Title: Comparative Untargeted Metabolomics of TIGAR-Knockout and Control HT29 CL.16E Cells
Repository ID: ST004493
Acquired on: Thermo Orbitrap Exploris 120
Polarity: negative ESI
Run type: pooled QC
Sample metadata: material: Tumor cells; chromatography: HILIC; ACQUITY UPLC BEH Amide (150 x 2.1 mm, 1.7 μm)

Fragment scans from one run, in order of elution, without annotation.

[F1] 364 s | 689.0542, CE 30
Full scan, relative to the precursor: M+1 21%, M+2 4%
78.9589 54
158.9252 999
176.9357 225
202.0788 161
203.0864 91
238.8914 71
272.9566 92
328.0451 28
408.0107 708
409.0139 65
426.0213 183
487.9777 68
505.9877 539
506.9875 45

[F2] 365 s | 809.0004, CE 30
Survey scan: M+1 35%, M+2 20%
202.0788 82
509.9477 265
523.9630 146
527.9588 891
528.9605 143
541.9738 999
542.9756 180
545.9686 330
553.9746 67
559.9845 630
560.9857 113
621.9410 78
651.9501 68
711.0236 108

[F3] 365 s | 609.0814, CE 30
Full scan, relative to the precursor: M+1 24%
165.0667 72
201.0708 88
202.0788 999
202.1021 66
203.0861 365
209.0571 146
225.0521 258
227.0672 50
253.0464 595
254.0498 63
271.0569 218
305.0453 126
510.9468 72
528.9583 68

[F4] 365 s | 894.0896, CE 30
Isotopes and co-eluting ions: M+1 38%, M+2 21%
202.0788 141
203.0868 73
509.9475 214
523.9620 130
527.9590 650
528.9612 82
541.9738 999
542.9754 150
545.9686 226
553.9750 81
559.9845 643
560.9871 99
621.9389 85
711.0243 134

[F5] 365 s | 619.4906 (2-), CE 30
134.0474 238
158.9256 164
202.0788 999
203.0859 534
346.0553 774
426.0209 312
527.9598 123
629.8993 140
709.8595 710
710.8648 200
723.8808 246
741.8882 123
878.9878 190
958.9466 142

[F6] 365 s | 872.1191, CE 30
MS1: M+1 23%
158.9253 815
176.9359 187
202.0788 68
203.0862 34
238.8919 44
272.9569 79
328.0456 27
408.0108 651
409.0130 46
426.0213 190
487.9768 61
505.9882 999
506.9913 76

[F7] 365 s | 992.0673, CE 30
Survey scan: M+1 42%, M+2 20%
202.0788 639
203.0860 311
509.9513 89
527.9587 573
541.9730 999
542.9745 158
545.9691 221
559.9833 850
560.9854 128
613.0491 73
621.9359 125
651.9506 201
711.0234 758
712.0274 131

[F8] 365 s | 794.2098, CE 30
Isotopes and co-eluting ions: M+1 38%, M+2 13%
128.0362 71
143.0468 61
160.0085 43
201.0714 40
202.0788 615
203.0870 347
254.0786 125
272.0889 405
288.0671 85
304.0621 132
306.0767 999
307.0814 66
338.0501 65
611.1476 70

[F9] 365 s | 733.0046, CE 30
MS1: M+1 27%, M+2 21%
78.9589 312
96.9700 188
122.9853 623
168.0433 268
202.0788 999
202.9517 338
203.0866 539
262.0272 154
300.8546 126
549.9407 962
563.9613 155
611.8954 289
629.9027 183
643.9196 356

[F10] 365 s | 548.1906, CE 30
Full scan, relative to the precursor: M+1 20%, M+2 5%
78.9588 269
96.9694 526
122.9850 999
168.0427 240
202.0788 27
202.9512 92
262.0244 43
280.0349 117
511.9437 31
529.9549 40

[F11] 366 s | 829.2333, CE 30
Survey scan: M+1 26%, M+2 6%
96.9695 999
122.9852 28
202.0788 31
202.9515 27
280.0356 218

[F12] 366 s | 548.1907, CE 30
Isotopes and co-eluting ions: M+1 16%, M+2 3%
78.9590 280
96.9696 546
122.9853 999
123.9885 48
168.0431 231
169.0462 21
202.0788 121
202.9517 82
203.0861 52
262.0252 37
280.0356 103
300.8531 36

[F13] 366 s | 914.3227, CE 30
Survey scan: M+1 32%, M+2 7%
96.9696 137
122.9851 900
168.0429 508
202.0788 258
202.9513 999
203.0856 114
248.0088 83
262.0248 499
280.0352 112
306.0511 155
386.0170 177
445.0903 457
446.0949 44
628.1595 37

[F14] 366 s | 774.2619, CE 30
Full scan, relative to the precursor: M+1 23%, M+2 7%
96.9701 78
122.9851 450
168.0430 710
201.0719 71
202.0788 999
202.1018 55
202.9526 182
203.0861 490
225.0644 917
226.0677 52
262.0269 100
306.0518 58
445.0904 51
587.8203 39

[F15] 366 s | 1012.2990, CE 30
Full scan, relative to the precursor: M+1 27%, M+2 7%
122.9857 46
158.9259 31
168.0434 56
190.9524 35
201.0719 31
202.0788 473
202.9514 184
203.0862 234
262.0243 92
280.0356 999
386.0169 47
445.0904 83
463.1030 33
628.1663 34

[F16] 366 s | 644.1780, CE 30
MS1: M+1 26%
78.9591 134
94.9806 123
96.9695 215
122.9853 650
168.0430 321
174.9471 60
201.0715 70
202.0788 999
202.9519 113
203.0863 484
262.0266 61
278.0457 29
280.0365 118
306.0522 63

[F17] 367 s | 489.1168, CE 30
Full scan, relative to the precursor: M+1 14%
78.9592 20
122.9854 999
201.0713 52
202.0788 796
203.0604 21
203.0863 401

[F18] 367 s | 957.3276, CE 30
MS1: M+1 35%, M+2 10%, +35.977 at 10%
122.9854 210
168.0432 182
201.0723 81
202.0788 999
202.9516 142
202.9734 23
203.0861 484
225.0651 196
262.0262 87
280.0381 28
306.0517 67
386.0174 41
445.0925 148
628.1671 27

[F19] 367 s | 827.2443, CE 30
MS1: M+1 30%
96.9697 93
122.9854 449
168.0432 216
201.0722 76
202.0788 999
202.9518 195
203.0863 555
262.0248 98
280.0356 100
306.0514 93
386.0152 24
445.0922 87
514.9321 21
571.9861 23

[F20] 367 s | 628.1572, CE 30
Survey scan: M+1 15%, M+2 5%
78.9590 999
96.9701 26
122.9852 77
158.9257 35
168.0427 136
201.0705 78
202.0788 919
202.9269 30
202.9515 832
203.0865 467
248.0108 65
262.0252 317
511.9454 77
529.9550 103

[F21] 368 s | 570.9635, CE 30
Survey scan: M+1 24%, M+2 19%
78.9594 58
122.9853 179
168.0430 64
201.0709 69
202.0788 999
203.0860 495
224.9346 55
278.8727 164
296.8827 68
509.9468 664
510.9508 98
527.9573 866
528.9604 128
545.9684 72

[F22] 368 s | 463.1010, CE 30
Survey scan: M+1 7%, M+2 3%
78.9589 88
96.9696 973
168.0434 28
176.9358 26
201.0710 90
202.0788 999
203.0864 419

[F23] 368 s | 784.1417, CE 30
96.9701 73
115.0405 37
122.9856 35
136.9646 179
168.0434 27
176.9368 77
201.0716 87
202.0573 22
202.0788 999
203.0862 468
234.9164 31
234.9437 26

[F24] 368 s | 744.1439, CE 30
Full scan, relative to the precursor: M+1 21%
78.9595 43
96.9696 415
176.9361 160
194.9464 175
201.0715 62
202.0788 999
203.0863 405
280.0364 62

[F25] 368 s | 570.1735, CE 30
78.9592 109
96.9696 46
122.9854 196
168.0434 72
201.0712 79
202.0788 999
203.0861 463
224.9337 52
242.9443 50
269.9911 34
278.8706 95
509.9476 368
527.9581 564
545.9657 61

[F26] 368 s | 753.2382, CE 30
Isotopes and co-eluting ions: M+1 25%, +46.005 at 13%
78.9594 64
96.9699 43
122.9853 262
168.0438 71
201.0716 73
202.0788 999
202.9521 41
203.0865 500
224.9341 117
242.9444 37
268.9614 54
269.9925 41
381.9839 35
407.9964 34

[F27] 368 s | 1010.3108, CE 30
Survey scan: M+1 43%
122.9855 169
168.0433 72
201.0714 84
202.0788 999
202.9519 171
203.0862 570
262.0266 77
306.0526 57
386.0179 60
445.0913 121
628.1587 54
963.8517 21

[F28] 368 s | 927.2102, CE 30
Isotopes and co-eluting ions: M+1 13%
96.9696 341
176.9362 116
194.9454 122
201.0710 63
202.0788 999
203.0861 517
280.0351 184

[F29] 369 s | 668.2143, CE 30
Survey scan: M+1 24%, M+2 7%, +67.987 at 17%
78.9592 53
96.9697 199
122.9853 239
168.0434 67
198.9180 102
201.0715 79
202.0788 999
203.0861 530
232.9535 41
234.9498 36
242.9440 37
248.0102 38
280.0356 32
381.9833 47

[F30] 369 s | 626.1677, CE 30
78.9593 44
96.9699 60
122.9854 91
174.9470 73
200.9633 72
201.0708 62
202.0788 999
203.0864 441
278.8726 47
509.9479 303
510.9486 53
527.9577 483
528.9612 115
545.9717 63

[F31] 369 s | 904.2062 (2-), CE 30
173.7062 22
186.9951 23
201.0713 65
202.0788 999
203.0866 500
346.0573 92
372.5567 21
426.0230 50
548.9410 24
709.9512 23
711.0316 41
769.0127 23

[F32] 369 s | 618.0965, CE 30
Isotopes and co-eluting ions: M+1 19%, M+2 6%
78.9591 132
96.9698 67
158.9258 109
176.9365 66
201.0712 121
202.0788 999
203.0860 464
304.9841 87
387.0099 66
392.0734 104
426.0199 94
429.0354 72
454.0336 80
472.0389 263

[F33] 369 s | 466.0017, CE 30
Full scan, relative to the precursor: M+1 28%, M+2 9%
78.9593 36
87.9667 33
95.0245 25
96.9695 44
184.1684 27
201.0707 81
202.0788 999
203.0865 570
319.2126 28
374.9942 28
466.0044 37

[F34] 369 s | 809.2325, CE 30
122.9860 112
200.9637 64
202.0788 999
203.0861 500
509.9485 103
523.9636 61
527.9586 379
528.9584 79
541.9718 443
542.9779 104
545.9713 119
559.9820 261
560.9863 77
621.9441 67

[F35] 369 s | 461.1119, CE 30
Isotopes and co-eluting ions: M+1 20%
68.0500 24
78.9590 41
94.9808 166
96.9694 41
168.0433 156
174.9460 30
201.0710 100
202.0788 999
202.9791 28
203.0866 458
221.0471 27
232.9492 26
331.7236 28

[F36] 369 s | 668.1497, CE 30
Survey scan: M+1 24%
78.9592 52
96.9696 359
122.9854 255
168.0434 96
176.9367 47
190.9525 69
198.9187 121
201.0705 78
202.0788 999
203.0863 507
232.9540 93
234.9500 61
242.9444 76
381.9828 69

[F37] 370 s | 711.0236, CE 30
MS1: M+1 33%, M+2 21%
202.0788 286
203.0862 155
278.8724 114
480.0176 78
509.9476 560
510.9490 101
523.9629 301
527.9581 939
528.9609 186
541.9733 999
542.9758 168
545.9683 189
553.9750 72
559.9838 363

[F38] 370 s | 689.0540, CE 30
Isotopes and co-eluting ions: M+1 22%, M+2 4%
78.9594 55
158.9252 999
176.9359 244
201.0711 74
202.0788 745
203.0860 423
238.8921 79
272.9569 86
408.0106 728
409.0128 75
426.0201 169
487.9785 72
505.9878 582
506.9942 55

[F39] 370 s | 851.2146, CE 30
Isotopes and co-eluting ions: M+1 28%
96.9696 270
122.9859 116
168.0424 48
176.9375 67
198.9184 78
201.0711 97
202.0788 999
202.1016 58
202.9529 47
203.0863 557
242.9446 51
280.0356 56
322.9120 51
381.9818 166

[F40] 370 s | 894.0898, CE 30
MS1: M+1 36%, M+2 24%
202.0788 113
509.9471 221
523.9631 131
527.9585 657
528.9590 87
541.9731 999
542.9755 152
545.9683 229
553.9725 68
559.9838 696
560.9859 107
621.9388 84
651.9495 70
711.0236 134

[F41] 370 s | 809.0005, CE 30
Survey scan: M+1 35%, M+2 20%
122.9859 73
174.9472 56
201.0719 67
202.0788 999
203.0863 517
509.9514 87
523.9651 57
527.9586 313
528.9535 58
541.9721 353
542.9769 58
545.9657 138
559.9841 247
711.0164 56

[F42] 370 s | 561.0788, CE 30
60.9614 27
78.9591 53
96.9694 232
108.0686 32
176.9362 126
194.9464 72
201.0711 83
202.0788 999
203.0860 546
340.8482 29

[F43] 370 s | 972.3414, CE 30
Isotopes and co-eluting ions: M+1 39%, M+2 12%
127.0521 81
179.0473 113
201.0706 75
202.0555 68
202.0788 999
202.1022 48
203.0868 509
221.0672 64
281.0862 34
307.1049 91
325.1154 152
586.1934 40
826.2695 65
972.3553 37

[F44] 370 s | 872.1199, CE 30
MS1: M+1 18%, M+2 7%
96.9697 59
158.9254 913
176.9360 190
202.0788 223
203.0859 112
238.8926 45
272.9579 80
328.0444 40
408.0112 728
409.0130 51
426.0218 225
487.9803 61
505.9890 999
506.9942 73

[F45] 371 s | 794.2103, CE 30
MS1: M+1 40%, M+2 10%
128.0364 37
138.0624 30
143.0465 45
201.0716 79
202.0788 999
202.1014 52
203.0863 609
254.0787 68
272.0893 175
304.0619 37
306.0767 460
307.0816 32
332.0976 30

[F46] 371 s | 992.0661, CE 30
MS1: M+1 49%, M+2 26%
122.9851 41
201.0714 72
202.0788 999
202.1018 41
203.0860 490
504.6589 28
527.9595 157
541.9711 233
545.9708 87
559.9825 138
560.9849 35
621.9431 35
651.9447 43
711.0258 206

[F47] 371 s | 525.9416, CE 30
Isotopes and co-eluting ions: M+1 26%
201.0708 44
202.0552 30
202.0788 534
203.0862 243
260.8610 192
278.8716 999
279.8715 84
296.8829 63

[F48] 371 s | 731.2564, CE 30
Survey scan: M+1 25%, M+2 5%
78.9590 400
96.9693 284
122.9853 867
168.0431 351
201.0723 82
202.0788 999
202.1018 48
202.9514 532
203.0867 531
248.0089 42
262.0252 236
280.0363 143
306.0521 46
445.0900 54

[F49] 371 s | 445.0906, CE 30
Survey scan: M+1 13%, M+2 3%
50.9125 30
78.9590 888
190.9530 37
201.0706 41
202.0788 999
202.9515 182
203.0863 475
262.0230 36

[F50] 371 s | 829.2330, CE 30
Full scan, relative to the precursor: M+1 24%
96.9696 999
201.0718 42
202.0788 559
202.1018 30
202.9528 34
203.0864 283
280.0362 195

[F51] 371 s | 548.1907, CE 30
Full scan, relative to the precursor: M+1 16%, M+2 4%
78.9590 230
96.9696 520
122.9853 999
168.0432 222
202.0788 703
202.9521 98
203.0863 353
278.8713 108
280.0360 105
300.8540 43
392.9045 60
486.9200 160
504.9311 351
505.9352 55

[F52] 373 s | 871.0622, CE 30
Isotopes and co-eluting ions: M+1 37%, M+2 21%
158.9260 92
202.0788 999
203.0864 428
486.9193 181
500.9376 102
504.9315 696
518.9460 928
519.9478 164
522.9436 195
536.9564 722
537.9624 113
598.9131 119
628.9274 130
687.9930 170

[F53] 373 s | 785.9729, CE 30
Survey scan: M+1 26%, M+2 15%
201.0712 134
202.0788 999
203.0861 518
486.9205 197
500.9376 105
504.9315 820
505.9320 101
518.9464 722
519.9500 130
522.9376 204
536.9566 500
537.9608 92
598.9164 88
687.9996 95

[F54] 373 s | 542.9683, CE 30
176.9361 22
202.0788 214
203.0859 114
260.8606 191
278.8714 999
279.8713 71
296.8818 371
298.8582 26
316.8264 31
394.8797 28
444.9522 30
506.9062 145
524.9144 141
525.9216 25

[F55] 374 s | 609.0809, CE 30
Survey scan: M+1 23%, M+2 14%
78.9594 76
160.0081 109
165.0671 145
201.0709 77
202.0788 999
203.0863 432
209.0577 108
225.0517 351
253.0464 746
259.0389 84
271.0569 253
303.0293 90
305.0443 162
337.0183 87

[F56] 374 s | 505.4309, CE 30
78.9590 152
158.9254 440
202.0788 280
203.0866 154
260.8611 211
278.8715 999
279.8726 125
296.8826 132
374.8924 330
392.9029 349
408.0123 98
443.9144 112
486.9196 667
487.9193 162

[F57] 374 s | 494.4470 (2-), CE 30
111.0201 197
158.9255 556
202.0788 468
203.0864 231
278.8717 999
296.8822 434
320.8826 442
350.8927 291
396.9696 629
402.9944 432
476.9355 265
486.9198 299
504.9300 442
566.8881 301

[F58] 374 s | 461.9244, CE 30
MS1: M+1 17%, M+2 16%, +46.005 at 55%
59.9530 33
78.9593 58
158.9262 54
198.9052 50
201.0711 115
202.0788 999
202.1021 61
203.0863 534
260.8618 97
278.8721 463
296.8867 50
363.9483 211
443.9143 64
461.9253 56

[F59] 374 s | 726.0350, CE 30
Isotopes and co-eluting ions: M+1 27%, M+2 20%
201.0723 79
202.0788 999
203.0863 524
260.8614 54
278.8718 274
292.8890 81
296.8825 336
310.8980 611
340.8296 48
349.9461 49
358.8409 51
372.8551 73
402.8635 153
461.9384 230

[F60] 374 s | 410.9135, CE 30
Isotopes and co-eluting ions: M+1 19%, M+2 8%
96.9697 30
141.1337 22
201.0715 88
202.0571 38
202.0788 999
202.1020 50
203.0861 437
292.3022 29

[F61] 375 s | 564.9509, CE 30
78.9589 176
96.9695 64
201.0709 92
202.0788 999
202.1021 60
203.0860 538
253.0479 38
271.0559 45
300.8531 368
318.8653 181
323.0285 128
336.8649 105
486.9202 75
504.9325 145

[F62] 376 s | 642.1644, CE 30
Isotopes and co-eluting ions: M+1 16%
78.9591 136
96.9605 238
96.9699 873
113.0244 56
201.0709 103
202.0788 999
203.0860 578
220.2369 31
278.8721 54
358.8369 56
376.8491 52
378.8411 29
383.1218 70
554.2492 28

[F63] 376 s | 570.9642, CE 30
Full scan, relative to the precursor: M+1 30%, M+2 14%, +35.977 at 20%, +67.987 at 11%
72.9701 24
78.9594 31
149.8291 28
170.0356 25
201.0706 77
202.0788 999
203.0865 518
260.8628 45
278.8726 124
280.8701 57
509.9476 228
510.9462 51
527.9581 253
528.9591 31

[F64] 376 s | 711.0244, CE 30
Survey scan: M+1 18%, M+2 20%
201.0718 73
202.0550 44
202.0788 999
203.0860 516
312.8981 29
509.9496 89
527.9575 149
541.9731 170
542.9757 36
559.9861 52

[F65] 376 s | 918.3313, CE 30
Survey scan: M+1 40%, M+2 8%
96.9699 31
154.0137 35
171.0412 161
179.0569 79
196.0738 114
201.0710 64
202.0788 999
203.0859 515
221.0681 38
271.1051 171
586.1995 50
918.3448 101

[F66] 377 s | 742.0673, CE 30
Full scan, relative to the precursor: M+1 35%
78.9591 34
96.9700 29
201.0713 68
202.0788 999
202.1016 52
203.0865 469
536.1845 23
632.3423 25
651.6870 23

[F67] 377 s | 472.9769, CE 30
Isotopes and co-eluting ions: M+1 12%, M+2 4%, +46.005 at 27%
78.9592 79
96.9698 40
109.1394 26
158.9252 412
176.9364 201
201.0707 74
202.0788 999
203.0858 510
255.8987 30
284.0756 27
295.0340 54
375.0007 75
393.0100 103
472.9727 30

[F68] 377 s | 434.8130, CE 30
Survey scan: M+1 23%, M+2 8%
78.9590 289
96.9613 29
96.9695 31
119.8783 26
166.1326 27
201.0711 74
202.0551 57
202.0788 999
203.0857 547
416.8042 68
434.8112 63

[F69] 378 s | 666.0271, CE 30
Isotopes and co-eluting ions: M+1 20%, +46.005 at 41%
79.0597 25
158.9256 73
201.0713 58
202.0788 999
203.0863 502
203.2391 24
211.0991 23
232.9532 40
361.0211 23
384.9843 44
402.9967 27
482.9613 58

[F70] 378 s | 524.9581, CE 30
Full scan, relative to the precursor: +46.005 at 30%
78.9592 22
158.9256 29
201.0711 36
202.0788 421
203.0861 196
260.8612 172
278.8716 999
279.8738 35
296.8820 82
302.8719 22
320.8839 44
506.9022 23

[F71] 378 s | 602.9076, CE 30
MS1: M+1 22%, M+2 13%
78.9594 32
96.9699 31
201.0708 98
202.0552 46
202.0788 999
203.0860 456
278.8727 140
296.8817 45
392.9035 63
406.9656 35
486.9196 275
504.9310 635
505.9323 78
522.9413 65

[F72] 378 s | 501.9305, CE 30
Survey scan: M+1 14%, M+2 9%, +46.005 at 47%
78.9590 45
111.0087 51
158.9253 569
176.9357 133
202.0788 137
203.0863 78
238.8914 56
256.9019 79
260.8604 43
278.8714 999
279.8726 57
296.8819 184
320.8818 30
321.8785 28

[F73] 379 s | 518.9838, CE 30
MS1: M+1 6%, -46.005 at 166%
78.9593 66
96.9699 31
158.9253 399
176.9355 191
201.0725 121
202.0788 999
203.0865 586
224.0706 28
238.8926 29
256.9036 69
260.8625 92
278.8717 640
296.8827 187
300.8609 28

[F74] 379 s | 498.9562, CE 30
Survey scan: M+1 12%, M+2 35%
78.9593 81
96.9696 57
158.9254 765
176.9359 421
201.0715 83
202.0788 999
203.0857 546
229.9352 28
238.8909 71
256.9022 400
277.1075 29
325.1837 72
447.8054 25

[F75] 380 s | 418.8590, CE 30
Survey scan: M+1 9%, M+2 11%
78.9591 79
96.9609 29
96.9696 70
176.9361 111
201.0708 86
202.0788 999
202.1020 59
203.0857 487
260.8608 42
278.8716 220
302.8724 40
320.8825 78
340.8299 47

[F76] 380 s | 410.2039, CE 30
53.0027 26
78.9592 100
96.9609 34
96.9698 49
201.0712 64
202.0788 999
203.0866 451
244.8750 28
275.9268 28
294.8813 34
299.7173 28
351.9873 25
373.8568 48
374.8531 38

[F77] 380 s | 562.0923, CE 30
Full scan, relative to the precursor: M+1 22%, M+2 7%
78.9590 56
96.9695 35
201.0713 83
202.0788 999
203.0861 449
224.0676 42
253.0472 69
260.8649 28
278.8711 159
296.8820 107
298.8582 29

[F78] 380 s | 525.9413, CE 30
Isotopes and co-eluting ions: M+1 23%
78.9591 41
158.9258 29
201.0709 41
202.0788 525
203.0863 310
260.8611 185
278.8717 999
279.8730 103
280.8731 32
296.8833 64
300.8533 73
318.8644 21

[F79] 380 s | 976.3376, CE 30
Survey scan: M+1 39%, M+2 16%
113.0364 91
131.0462 53
153.0668 77
179.0566 121
201.0719 100
202.0788 999
202.1017 59
203.0862 558
214.0850 72
221.0669 59
311.1009 244
383.1185 55
586.2015 80
958.3348 82

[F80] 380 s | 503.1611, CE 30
78.9590 53
111.0089 47
158.9254 507
176.9357 118
202.0788 351
203.0862 199
238.8924 43
256.9019 106
260.8606 192
261.8624 41
278.8716 999
279.8723 204
280.8703 109
296.8825 129

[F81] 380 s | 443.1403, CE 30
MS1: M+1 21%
71.0137 29
78.9592 73
110.9452 26
113.0241 58
161.1148 27
165.1597 31
175.1674 30
197.0587 23
201.0715 56
202.0788 999
203.0864 469
221.0683 25
328.0065 38
381.9591 28

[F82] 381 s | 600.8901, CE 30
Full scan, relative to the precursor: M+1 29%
70.0169 23
78.9593 61
96.9697 68
201.0720 67
202.0788 999
203.0860 445
260.8615 35
278.8715 376
279.8725 49
296.8823 80
340.8273 67
358.8368 154
376.8483 160

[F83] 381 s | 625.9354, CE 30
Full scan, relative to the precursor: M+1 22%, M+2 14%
78.9592 27
96.9695 36
158.9241 27
196.8862 26
201.0712 58
202.0553 52
202.0788 999
203.0857 460
278.8710 34
283.0105 32
509.9484 126
527.9572 245
528.9607 44
545.9702 30

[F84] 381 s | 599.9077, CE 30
66.8887 28
78.9593 54
201.0709 100
202.0788 999
203.0863 508
260.8627 39
278.8720 304
296.8831 102
340.8262 56
358.8364 218
376.8473 205
501.9297 38

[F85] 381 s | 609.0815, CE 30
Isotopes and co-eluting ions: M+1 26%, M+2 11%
160.0073 144
165.0668 143
181.0618 81
196.0252 85
202.0788 166
203.0855 93
209.0566 176
225.0516 457
227.0675 74
253.0464 999
259.0391 83
271.0569 334
303.0290 104
305.0448 223

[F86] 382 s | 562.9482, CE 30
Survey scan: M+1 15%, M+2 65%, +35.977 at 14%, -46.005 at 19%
78.9592 90
96.9696 77
196.0264 38
201.0716 105
202.0788 999
202.1019 68
203.0860 540
224.0681 41
253.0472 58
278.8703 204
296.8810 138
298.8562 49
300.8573 43
312.6787 33

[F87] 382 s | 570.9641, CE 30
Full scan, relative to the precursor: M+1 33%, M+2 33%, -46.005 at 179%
67.0107 30
78.9591 46
96.9697 43
200.0864 29
201.0701 65
202.0788 999
203.0864 546
278.8720 101
509.9480 152
527.9565 217
545.9633 54

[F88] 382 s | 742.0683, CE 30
78.9592 67
154.1599 28
158.9258 28
201.0719 64
202.0788 999
202.1018 43
203.0866 507
272.9582 44
284.9473 26
306.8093 25
408.0070 37
573.7133 33
719.8342 31

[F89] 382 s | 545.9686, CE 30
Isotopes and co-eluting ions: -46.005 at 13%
96.9698 44
201.0716 100
202.0788 999
203.0862 446
278.8720 213
291.9382 46
296.8842 74
300.8544 56
392.9025 194
485.9373 124
486.9282 46
503.9485 175
504.9348 79
527.9630 44

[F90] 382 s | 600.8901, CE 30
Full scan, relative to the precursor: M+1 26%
78.9590 70
96.9698 85
158.9256 67
201.0711 81
202.0552 66
202.0788 999
203.0860 476
278.8715 283
296.8832 113
392.9044 175
485.9377 173
486.9272 97
503.9478 239
504.9364 191

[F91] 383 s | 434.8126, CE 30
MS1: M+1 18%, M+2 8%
78.9591 490
201.0704 92
202.0788 999
203.0861 333
214.1189 38
278.0596 27
318.8657 28
336.8783 74
416.8032 112
426.6934 29
434.8148 105
